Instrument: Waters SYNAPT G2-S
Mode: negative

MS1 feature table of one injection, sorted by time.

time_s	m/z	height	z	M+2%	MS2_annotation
176	495.223	2.2e4	-	-
176	193.051	9.4e3	-	-
176	225.076	2.0e3	-	-
176	254.995	1.7e3	-	-
180	195.066	1.0e4	-	-
180	397.150	3.6e3	1	-
180	259.119	1.5e3	-	-
184	255.135	7.7e4	-	-	C12H19N2O4-
184	203.002	4.2e4	-	-	C7H7O5S-
184	145.062	2.1e4	-	-
184	403.196	1.9e4	-	-
184	165.055	1.5e4	-	-
184	383.098	6.5e3	-	-
184	123.045	6.3e3	-	-
184	373.113	5.2e3	-	-
184	447.222	3.5e3	-	-
184	395.095	3.3e3	-	-
184	558.062	3.1e3	-	-
184	241.108	1.6e3	-	-
184	373.146	1.3e3	-	-
188	185.082	5.0e4	-	-
188	207.064	2.6e4	-	-	C9H12NaO4-
188	283.028	2.0e4	-	-
188	375.129	1.1e4	1	-
188	401.143	6.6e3	-	-
188	203.071	4.2e3	-	-
188	397.111	4.0e3	-	-
188	237.075	3.8e3	-	-
188	215.092	3.4e3	-	-
188	527.248	2.5e3	-	-
188	171.103	2.4e3	-	-
188	333.155	1.6e3	-	-
193	497.239	2.8e4	-	-
193	212.002	5.4e3	-	-
193	239.090	5.4e3	-	-	C10H16NaO5-
193	219.124	2.0e3	-	-
193	199.098	1.7e3	-	-
193	371.095	1.7e3	-	-
193	299.160	1.3e3	-	-
196	229.018	4.9e3	-	-
196	347.170	4.4e3	-	-
196	357.119	2.0e3	-	-
196	262.111	2.0e3	-	-
196	297.043	1.9e3	-	-
196	381.117	1.8e3	-	-
201	341.123	2.0e4	-	-
201	267.135	1.6e4	-	-
201	259.028	8.2e3	-	-
201	405.175	4.8e3	-	-
201	260.054	4.6e3	-	-
201	369.118	3.8e3	-	-
201	409.111	3.3e3	-	-
201	145.062	2.6e3	-	-
201	275.023	2.4e3	-	-
201	331.139	1.8e3	-	-
201	391.101	1.8e3	-	-
201	427.159	1.7e3	-	-
204	363.166	1.5e5	1	-	C16H27O9-
204	431.153	1.5e4	-	-
204	439.160	1.3e4	1	-
204	461.142	1.5e3	-	-
208	245.049	1.3e4	-	-	C10H13O5S-
208	449.202	7.0e3	1	-
208	459.150	5.5e3	-	-
208	453.173	2.6e3	-	-
208	385.149	1.8e3	-	-
213	361.150	1.8e4	1	-
213	248.096	1.0e4	-	-
213	383.132	6.8e3	1	-
213	313.092	6.8e3	-	-
213	135.045	5.7e3	-	-
213	399.165	2.7e3	-	-
213	191.071	1.9e3	-	-
216	197.082	2.3e4	-	-	C10H13O4-
216	219.064	2.0e4	-	-
216	347.170	1.4e4	1	-
216	345.155	8.7e3	-	-
216	153.092	7.0e3	-	-
216	425.181	3.1e3	-	-
216	415.159	2.8e3	-	-
216	141.092	2.3e3	-	-
216	287.051	1.9e3	-	-
221	207.064	4.8e3	-	-
221	387.201	3.4e3	-	-
221	243.123	3.3e3	-	-
221	273.007	1.8e3	-	-
224	257.150	9.3e3	-	-
229	383.170	1.2e4	-	-
229	144.046	9.9e3	-	-
229	386.171	6.3e3	-	-
229	343.139	6.1e3	1	-
229	193.035	5.8e3	-	-
229	387.168	2.7e3	-	-
229	405.176	2.4e3	-	-
229	193.050	2.2e3	-	-
229	355.103	2.1e3	-	-
229	437.109	2.0e3	-	-
232	199.007	2.0e4	-	-
232	325.092	8.7e3	-	-
232	119.050	3.9e3	-	-
232	263.090	2.4e3	-	-
232	447.222	2.3e3	-	-
232	197.118	1.7e3	-	-
236	201.023	9.0e3	1	-
236	449.202	3.7e3	-	-
236	245.139	3.6e3	-	-
236	453.139	3.1e3	-	-
236	427.122	1.8e3	-	-
236	247.155	1.8e3	-	-
236	311.148	1.6e3	-	-
241	425.144	1.5e4	-	-
241	459.150	8.6e3	1	-
241	273.044	6.4e3	-	-
241	481.130	4.8e3	1	-
241	359.133	4.7e3	-	-
241	241.108	2.4e3	-	-
244	341.033	3.9e3	-	-
244	183.102	1.7e3	-	-
244	242.996	1.5e3	-	-
249	447.092	3.6e4	-	-
249	401.180	5.7e3	1	-
249	121.029	5.7e3	-	-
249	383.170	3.6e3	-	-
249	540.211	1.7e3	-	-
257	187.098	6.4e4	-	-
257	209.080	3.6e4	-	-	C9H14NaO4-
257	447.187	1.6e3	-	-
261	345.155	1.6e5	1	-
261	413.142	1.7e4	-	-
261	485.165	1.6e4	-	-
261	219.064	4.5e3	-	-
261	489.195	1.7e3	-	-
261	283.028	1.6e3	-	-
269	243.124	7.4e3	-	-
269	265.105	2.9e3	-	-
269	130.966	1.5e3	-	-
272	269.150	1.9e5	1	1
272	495.223	8.5e4	1	-
272	145.062	3.3e3	-	-
272	481.244	1.8e3	-	-
272	361.150	1.7e3	-	-
272	433.207	1.3e3	1	-
277	345.155	2.9e6	1	-
277	691.317	3.9e5	-	-
277	713.299	3.0e5	-	-
277	413.142	8.9e4	1	-
277	201.023	9.0e3	-	-
277	429.113	4.6e3	-	-
277	490.077	3.3e3	-	-
277	465.109	3.0e3	-	-
277	411.201	2.3e3	-	-
277	285.134	2.1e3	-	-
277	385.168	1.5e3	-	-
280	405.176	4.2e4	-	-
280	383.152	2.2e4	-	-
280	217.017	8.1e3	-	-
280	427.157	5.7e3	-	-
280	385.186	5.1e3	1	-
280	385.149	3.0e3	1	-
280	449.109	1.4e3	-	-
285	269.140	3.3e3	-	-
285	273.170	1.8e3	-	-
285	327.109	1.7e3	-	-
289	319.191	1.7e4	-	-
289	429.194	7.1e3	-	-
289	363.165	5.9e3	-	-
289	267.123	1.6e3	-	-
292	345.155	3.5e5	1	-	C16H25O8-
292	413.142	4.3e4	1	-
292	389.090	2.1e4	-	-
292	481.129	6.2e3	-	-
292	549.116	3.3e3	-	-
292	383.170	2.1e3	-	-
297	199.097	2.3e3	1	-
297	433.207	1.6e3	-	-
305	513.233	4.0e3	1	-
305	229.017	2.3e3	-	-
309	243.123	1.5e4	1	-	C12H19O5-
309	425.181	8.3e3	1	-
309	265.105	7.7e3	1	-	C12H18NaO5-
309	199.134	5.4e3	-	-
309	217.017	1.8e3	-	-
309	333.093	1.5e3	-	-
313	345.155	7.1e4	1	-
313	477.103	4.9e4	1	5	C22H21O12-
313	499.084	1.5e4	1	7
313	413.142	9.3e3	-	-
313	273.170	4.0e3	1	-
313	567.072	3.0e3	1	-
313	263.129	2.0e3	-	-
317	347.170	5.5e3	-	-
317	355.103	3.2e3	-	-
317	415.158	1.3e3	-	-
320	174.956	4.6e3	1	-
328	273.170	3.5e3	-	-
328	405.175	2.4e3	-	-
328	239.903	2.1e3	-	-
328	217.017	2.0e3	-	-
333	199.097	1.1e4	1	-
333	221.079	6.8e3	1	-
333	409.185	5.5e3	1	-
333	155.108	2.2e3	-	-
333	185.118	2.0e3	-	-
333	248.960	1.4e3	-	-
333	289.066	1.3e3	-	-
341	439.160	1.1e5	1	-	C21H27O10-
341	339.107	5.5e3	-	-
341	495.148	3.2e3	-	-
341	243.123	1.8e3	-	-
345	377.180	4.3e3	-	-
348	345.155	1.1e4	1	-
348	383.170	5.2e3	1	-
348	413.142	1.7e3	-	-
348	327.108	1.6e3	-	-
348	401.144	1.5e3	-	-
353	347.171	7.0e4	1	-
353	145.062	2.4e3	-	-
353	385.148	1.9e3	1	-
353	337.092	1.6e3	-	-
356	198.114	1.8e4	-	-
356	363.165	5.8e3	-	-
356	243.123	5.3e3	-	-
356	403.197	5.2e3	-	-
356	443.174	3.9e3	-	-
356	287.149	3.6e3	-	-
356	185.118	1.6e3	-	-
356	311.113	1.5e3	-	-
361	495.223	5.1e5	-	-
361	413.216	1.3e4	-	-
361	439.160	8.6e3	1	-
361	543.272	6.9e3	-	-
361	387.185	6.4e3	-	-
361	245.139	3.5e3	-	-
361	381.137	2.9e3	-	-
361	339.108	2.6e3	-	-
361	259.155	1.9e3	-	-
365	445.207	1.3e4	1	-
365	297.134	7.0e3	-	-
365	271.155	3.8e3	-	-
365	331.116	2.4e3	-	-
365	409.148	2.3e3	-	-
365	427.160	2.0e3	-	-
365	263.128	1.6e3	-	-
365	293.136	1.4e3	-	-
369	383.153	2.5e4	1	-
369	464.301	2.1e4	-	-
369	387.202	1.7e4	-	-
369	477.233	8.8e3	1	-
369	431.227	6.4e3	1	-
369	377.181	5.7e3	-	-
369	215.038	5.3e3	-	-
369	409.186	3.4e3	1	-
369	499.216	2.7e3	-	-
369	509.240	2.2e3	-	-
369	285.134	2.0e3	-	-
369	403.160	1.8e3	-	-
369	361.150	1.6e3	-	-
369	245.080	1.5e3	-	-
369	399.164	1.4e3	-	-
373	539.249	4.1e5	1	-
373	201.113	3.5e4	-	-
373	507.207	3.3e4	-	-
373	431.191	1.7e4	1	-
373	223.095	8.9e3	-	-
373	577.225	7.9e3	-	-
373	167.107	7.5e3	-	-
373	527.285	6.2e3	1	-
373	453.174	3.2e3	1	-
373	447.222	2.8e3	1	-
373	179.108	2.0e3	-	-
373	221.082	1.4e3	-	-
377	385.168	1.1e4	1	63
377	213.113	8.8e3	-	-
377	425.180	7.7e3	1	-
377	389.181	7.2e3	-	-
377	267.123	4.5e3	-	-
377	548.306	3.9e3	-	-
377	235.095	3.8e3	-	-
377	411.164	3.0e3	-	-
377	231.033	2.9e3	-	-
377	297.170	2.3e3	-	-
377	514.280	2.0e3	-	-
377	131.035	1.8e3	-	-
377	447.163	1.7e3	-	-
377	503.248	1.6e3	-	-
377	333.098	1.5e3	-	-
377	535.310	1.4e3	-	-
381	541.263	1.0e5	-	-
381	433.207	5.9e4	1	-
381	327.145	4.0e4	1	-
381	341.124	1.9e4	1	-
381	455.189	1.3e4	1	-
381	273.171	1.2e4	1	-
381	609.251	9.3e3	-	-
381	409.111	5.0e3	-	-
381	395.132	4.5e3	-	-
381	246.075	4.0e3	2	-
381	359.171	3.0e3	-	-
381	339.108	2.2e3	-	-
381	581.256	2.2e3	-	-
381	388.169	1.7e3	-	-
381	423.166	1.7e3	-	-
381	323.113	1.6e3	-	-
381	523.176	1.3e3	-	-
385	481.243	7.4e4	1	-	C25H37O9-
385	511.254	6.0e4	1	-	C26H39O10-
385	227.038	1.3e4	-	-
385	483.257	1.1e4	1	-
385	579.241	9.3e3	-	-
385	352.085	8.3e3	-	-
385	549.231	8.1e3	-	-
385	479.228	8.0e3	1	-
385	319.139	6.4e3	-	-
385	255.160	2.6e3	-	-
385	257.139	2.2e3	-	-
385	462.176	2.2e3	-	-
385	469.170	1.8e3	-	-
385	299.150	1.4e3	-	-
385	477.213	1.3e3	-	-
390	343.139	7.1e4	1	3
390	411.126	1.8e4	1	-
390	175.025	1.6e4	1	-
390	113.024	1.2e4	1	-
390	525.269	1.1e4	1	-
390	183.103	5.3e3	-	-
390	167.108	5.2e3	-	-
390	709.267	3.0e3	-	-
390	269.139	2.6e3	-	-
390	193.035	1.9e3	-	-
390	377.216	1.8e3	-	-
390	479.114	1.5e3	-	-
390	295.153	1.5e3	-	-
390	485.237	1.5e3	-	-
390	375.201	1.3e3	-	-
393	325.129	8.9e4	-	-
393	329.160	3.7e4	1	-
393	429.176	9.1e3	1	-
393	225.113	5.0e3	-	-
393	509.236	4.7e3	1	-
393	369.173	4.5e3	-	-
393	397.147	3.9e3	-	-
393	529.264	3.8e3	-	-
393	387.126	3.0e3	-	-
393	461.217	2.6e3	-	-
393	451.158	2.0e3	-	-
393	247.095	2.0e3	-	-
393	403.196	1.8e3	-	-
393	417.176	1.6e3	-	-
393	390.185	1.3e3	-	-
398	229.054	9.4e4	-	-	C10H13O4S-
398	505.263	2.4e4	1	-
398	509.274	2.0e4	-	-
398	523.253	1.2e4	1	-
398	411.201	9.0e3	1	67
398	464.300	7.0e3	1	-
398	391.196	6.5e3	1	-
398	467.190	5.7e3	-	-
398	527.247	5.0e3	-	-
398	413.180	4.1e3	1	-
398	215.128	4.0e3	-	-
398	231.050	3.7e3	-	-
398	643.367	3.6e3	-	-
398	479.190	1.9e3	-	-
398	591.240	1.4e3	-	-
402	465.248	4.7e3	1	-
402	526.246	4.2e3	-	-
402	463.232	3.9e3	1	-
402	315.180	3.5e3	-	-
402	487.253	3.5e3	1	-
402	567.279	2.9e3	1	-
402	437.178	1.9e3	-	-
402	181.123	1.7e3	-	-
402	483.185	1.6e3	-	-
402	331.138	1.6e3	-	-
405	427.196	1.8e4	1	-
405	415.196	1.2e4	1	-
405	583.311	8.2e3	-	-
405	383.169	6.2e3	-	-
405	249.111	4.6e3	-	-
405	527.283	4.0e3	-	-
405	317.160	3.7e3	-	-
405	409.185	3.2e3	-	-
405	367.139	3.0e3	-	-
405	495.183	3.0e3	-	-
405	462.284	2.5e3	-	-
405	397.186	2.2e3	-	-
410	481.206	3.0e4	-	-
410	407.278	1.4e4	-	-
410	435.222	1.3e4	-	-
410	227.128	1.2e4	-	-
410	429.211	6.7e3	1	-
410	441.175	5.1e3	-	-
410	457.205	3.6e3	-	-
410	459.222	2.5e3	1	-
410	519.316	2.3e3	1	-
410	443.190	1.6e3	-	-
410	419.191	1.4e3	-	-
413	331.176	4.7e6	-	-	C16H27O7-
413	509.274	2.4e4	1	-
413	565.300	4.6e3	1	-
